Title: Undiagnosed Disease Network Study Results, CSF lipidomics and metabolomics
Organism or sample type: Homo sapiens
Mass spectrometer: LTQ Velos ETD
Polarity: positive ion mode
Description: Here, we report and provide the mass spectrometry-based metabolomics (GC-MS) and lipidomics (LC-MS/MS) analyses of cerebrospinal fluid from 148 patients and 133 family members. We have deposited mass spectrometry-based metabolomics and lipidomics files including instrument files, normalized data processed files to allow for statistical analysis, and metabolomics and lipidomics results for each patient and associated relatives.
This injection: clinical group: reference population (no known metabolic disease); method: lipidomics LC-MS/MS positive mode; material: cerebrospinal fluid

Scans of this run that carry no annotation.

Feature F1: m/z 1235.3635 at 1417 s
Mass	250.905	326.955	342.048	429.018	503.083	511.677	539.066	791.927	836.942	938.960	1000.661	1027.707	1097.003	1130.233	1146.915	1175.757	1184.440	1185.576	1186.355	1188.721	1199.232	1200.126
Rel. Int.	8	14	17	27	28	6	10	9	7	11	7	11	42	6	54	6	11	61	100	8	10	18

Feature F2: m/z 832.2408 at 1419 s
Mass	147.066	149.045	167.056	184.074	207.033	221.085	225.043	239.095	267.000	281.052	285.010	299.062	326.966	341.019	344.977	355.070	359.029	400.985	415.037	418.994	429.089	460.952
Rel. Int.	9	28	3	9	7	47	14	13	11	48	18	29	6	25	7	100	16	12	23	3	6	2

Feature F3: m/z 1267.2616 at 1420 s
Mass	846.548	877.036	905.204	966.102	1039.998	1054.070	1070.104	1127.190	1128.152	1142.075	1144.093	1160.135	1177.398	1178.789	1206.131	1216.102	1231.983	1232.713	1234.236	1248.437	1249.950	1250.949
Rel. Int.	3	3	3	6	9	7	7	12	19	5	17	23	6	4	5	100	78	8	20	3	6	3

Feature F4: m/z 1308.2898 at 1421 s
Mass	461.346	763.448	923.976	1051.576	1058.876	1059.730	1086.203	1086.966	1090.133	1098.894	1132.828	1172.922	1204.884	1218.923	1220.786	1232.058	1248.952	1260.453	1264.639	1272.970	1298.477	1299.878
Rel. Int.	15	20	17	13	28	16	15	30	21	13	12	13	27	17	100	14	22	28	21	37	84	23

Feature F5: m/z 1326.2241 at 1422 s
Mass	1112.938	1166.192	1187.119	1188.293	1189.141	1203.002	1205.069	1219.076	1237.920	1240.889	1241.734	1251.750	1275.035	1276.944	1277.620	1290.552	1291.261	1292.247	1293.114	1307.764	1308.582	1309.258
Rel. Int.	3	2	9	6	8	9	7	14	3	4	2	3	5	100	7	3	5	3	61	3	7	9

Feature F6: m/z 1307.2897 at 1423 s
Mass	670.278	789.245	863.995	887.784	937.946	1011.991	1043.943	1071.378	1085.372	1146.013	1157.783	1158.759	1165.886	1173.947	1218.360	1219.032	1219.940	1220.952	1223.850	1248.602	1249.342	1290.940
Rel. Int.	7	9	8	11	7	12	9	11	8	7	13	13	9	9	26	14	100	14	10	9	8	11

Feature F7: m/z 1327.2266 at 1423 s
Mass	1075.061	1101.945	1116.250	1159.870	1188.721	1190.430	1191.994	1204.292	1206.443	1211.760	1221.571	1222.368	1268.906	1272.110	1278.096	1278.961	1280.071	1293.480	1294.201	1296.172	1297.333	1311.940
Rel. Int.	12	17	23	17	12	21	24	10	18	13	14	35	14	13	25	11	100	18	23	48	11	28

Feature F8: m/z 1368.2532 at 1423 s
Mass	365.171	937.119	1010.790	1034.716	1036.042	1059.002	1081.016	1113.227	1146.370	1218.889	1238.801	1248.130	1275.897	1279.053	1280.978	1281.730	1310.095	1318.986	1326.029	1341.832	1351.515	1368.247
Rel. Int.	15	13	13	28	18	16	21	14	23	13	18	16	13	27	100	18	22	14	21	18	17	97

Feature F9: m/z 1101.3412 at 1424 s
Mass	133.826	158.833	163.060	223.064	237.080	238.081	239.076	244.206	262.958	311.098	344.881	375.958	452.137	504.044	610.142	729.192	734.786	761.117	1038.361
Rel. Int.	3	3	5	9	100	23	14	3	3	6	3	3	2	3	3	3	3	3	3

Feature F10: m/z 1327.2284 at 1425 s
Mass	724.256	911.357	1012.100	1115.069	1116.187	1153.683	1187.269	1189.082	1190.814	1203.362	1205.161	1206.861	1220.499	1221.139	1240.753	1268.743	1278.048	1279.014	1292.025	1293.209	1295.084	1311.178
Rel. Int.	18	15	13	23	24	12	25	61	99	18	43	19	18	99	19	23	48	100	18	53	71	50

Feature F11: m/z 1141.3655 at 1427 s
Mass	857.095	872.580	895.681	979.382	1010.119	1024.087	1053.102	1080.895	1096.036	1098.364	1113.637	1116.563	1123.714	1125.747
Rel. Int.	29	28	32	28	61	14	58	43	53	59	35	36	100	16

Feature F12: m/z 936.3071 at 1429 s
Mass	207.070	237.074	266.994	281.082	311.059	341.060	355.069	371.054	385.081	429.040	445.101	459.194	503.093	519.074	533.076	607.144	681.141	755.172	829.219
Rel. Int.	6	100	3	3	13	4	12	11	6	6	6	5	2	3	4	6	5	3	2

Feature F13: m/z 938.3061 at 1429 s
Mass	207.069	221.084	223.064	237.080	238.080	239.076	311.099
Rel. Int.	3	3	4	100	25	19	6

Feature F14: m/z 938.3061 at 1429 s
Mass	207.063	237.062	238.054	239.058	311.153	312.098	313.152	340.964	355.114	356.166	357.025	371.114	372.037	373.114	429.201	445.129	446.143	447.199	459.237	461.212	609.210	683.267
Rel. Int.	6	100	30	25	12	4	5	4	8	3	3	8	4	5	4	3	4	4	4	4	6	5

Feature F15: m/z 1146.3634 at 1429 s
Mass	769.702	789.707	923.693	984.708	1009.837	1018.561	1054.249	1058.100	1058.801	1087.804	1093.066	1094.560	1103.733	1106.352	1112.786	1117.485	1119.569	1120.638	1129.622
Rel. Int.	34	20	19	20	25	9	16	100	15	14	19	14	52	7	19	15	26	26	10

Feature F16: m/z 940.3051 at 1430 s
Mass	163.061	221.084	223.065	237.080	238.080	239.076	240.078	241.073	311.099	312.098	313.094
Rel. Int.	2	2	5	100	43	51	9	3	4	3	3

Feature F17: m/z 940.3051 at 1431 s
Mass	207.108	237.077	238.034	239.063	240.161	241.190	311.272	312.133	313.119	357.064	358.202	371.221	373.171	431.193	446.163	447.144	461.114	535.187	609.132	611.239	685.264	908.440
Rel. Int.	8	100	45	50	10	4	10	7	11	9	5	6	9	8	4	6	4	7	6	5	6	6

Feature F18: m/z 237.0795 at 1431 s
Mass	73.019	104.132	138.170	152.194	159.117	172.145	177.170	180.159	187.176	191.131	201.189	218.188	219.267
Rel. Int.	8	100	22	4	6	3	11	12	3	6	4	10	100

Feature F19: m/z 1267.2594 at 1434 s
Mass	683.592	859.975	865.782	956.398	983.704	1039.703	1055.391	1139.053	1145.990	1160.815	1161.460	1165.280	1171.949	1178.110	1180.877	1182.714	1193.265	1216.903	1219.219	1232.415	1233.277	1250.948
Rel. Int.	13	20	19	16	12	27	19	28	15	12	34	29	12	64	57	15	16	69	100	53	46	49

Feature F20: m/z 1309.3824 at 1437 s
Mass	281.057	282.025	341.232	355.189	356.199	356.999	415.299	429.227	430.108	431.191	503.063	504.162	505.127	889.451	1137.797	1147.866	1244.701	1258.629	1259.768	1260.746	1261.381	1275.451
Rel. Int.	15	6	9	36	17	14	7	30	11	21	28	22	13	6	6	5	7	13	20	65	100	33

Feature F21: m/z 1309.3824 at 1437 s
Mass	281.081	311.100	341.224	355.118	356.175	415.013	429.117	430.178	445.111	503.083	504.184	578.165	964.245	1038.377	1132.110	1146.813	1220.999	1257.862	1259.184	1259.797	1260.416	1274.413
Rel. Int.	13	5	6	40	9	6	39	12	9	49	11	12	5	6	15	7	11	10	25	29	100	47

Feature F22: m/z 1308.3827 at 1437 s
Mass	281.060	295.120	325.163	341.092	354.990	359.082	371.098	429.105	429.954	503.207	577.231	651.001	815.429	1021.127	1217.518	1219.986	1243.022	1253.401	1258.028	1259.101	1273.165	1291.159
Rel. Int.	8	5	6	9	45	6	4	45	4	36	13	4	3	4	3	12	4	3	10	100	21	8

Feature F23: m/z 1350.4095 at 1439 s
Mass	1045.473	1079.196	1260.997	1262.197	1265.005	1295.569	1299.917	1303.864	1333.008	1333.627
Rel. Int.	23	45	25	30	62	100	13	25	97	66

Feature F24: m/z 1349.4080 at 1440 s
Mass	566.440	870.021	978.780	1032.124	1082.011	1129.753	1173.007	1200.053	1203.585	1206.724	1211.893	1216.837	1261.479	1262.652	1267.977	1289.066	1298.759	1299.785	1306.987	1311.987	1330.977	1331.904
Rel. Int.	35	100	21	31	33	49	72	65	32	30	22	42	19	49	87	63	23	76	42	22	47	90

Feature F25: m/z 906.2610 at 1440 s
Mass	147.066	149.045	167.056	207.033	221.085	225.043	239.096	266.999	281.052	285.010	295.103	299.062	326.966	341.018	344.977	355.070	359.029	400.985	415.038	418.995	429.090	475.005
Rel. Int.	15	41	4	13	74	35	19	14	53	24	4	32	5	86	6	100	55	17	18	5	30	6

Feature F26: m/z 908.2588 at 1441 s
Mass	147.066	149.045	221.085	222.085	225.043	239.095	281.052	282.052	283.049	285.010	299.062	341.018	342.019	343.016	355.070	356.071	357.068	359.029	360.029	361.027	429.090	431.087
Rel. Int.	20	65	100	21	46	25	61	21	20	28	36	84	40	45	98	49	52	50	25	30	25	22

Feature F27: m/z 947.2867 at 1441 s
Mass	381.118	469.568	580.308	647.757	651.331	662.664	663.359	710.210	818.589	821.758	864.631	888.802	907.943	910.536	920.597	925.768	928.697	929.758	930.644	931.753
Rel. Int.	24	64	75	48	100	69	59	43	19	68	41	15	22	73	81	83	71	43	53	70

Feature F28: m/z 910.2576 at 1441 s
Mass	149.045	221.085	222.085	223.081	225.044	281.052	282.052	283.049	285.010	299.062	341.018	342.019	343.016	344.017	355.070	356.071	357.068	358.068	359.031	360.030	361.027	431.088
Rel. Int.	65	89	34	42	39	45	25	41	27	24	55	44	77	26	61	51	100	30	32	29	45	30

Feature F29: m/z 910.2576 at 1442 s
Mass	267.048	268.958	281.021	282.110	283.043	341.008	342.006	343.001	344.070	355.031	356.041	357.037	358.039	359.018	429.045	430.083	431.065	432.028	433.030	505.094	892.175	893.214
Rel. Int.	6	5	8	6	7	14	12	20	7	31	28	47	18	13	42	50	100	48	33	7	6	13

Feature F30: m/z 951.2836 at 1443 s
Mass	432.169	476.124	535.233	807.931	863.057	863.934	910.924	912.816	914.869	925.385	933.904	935.158	946.691
Rel. Int.	41	19	52	42	100	17	25	14	45	66	65	60	69
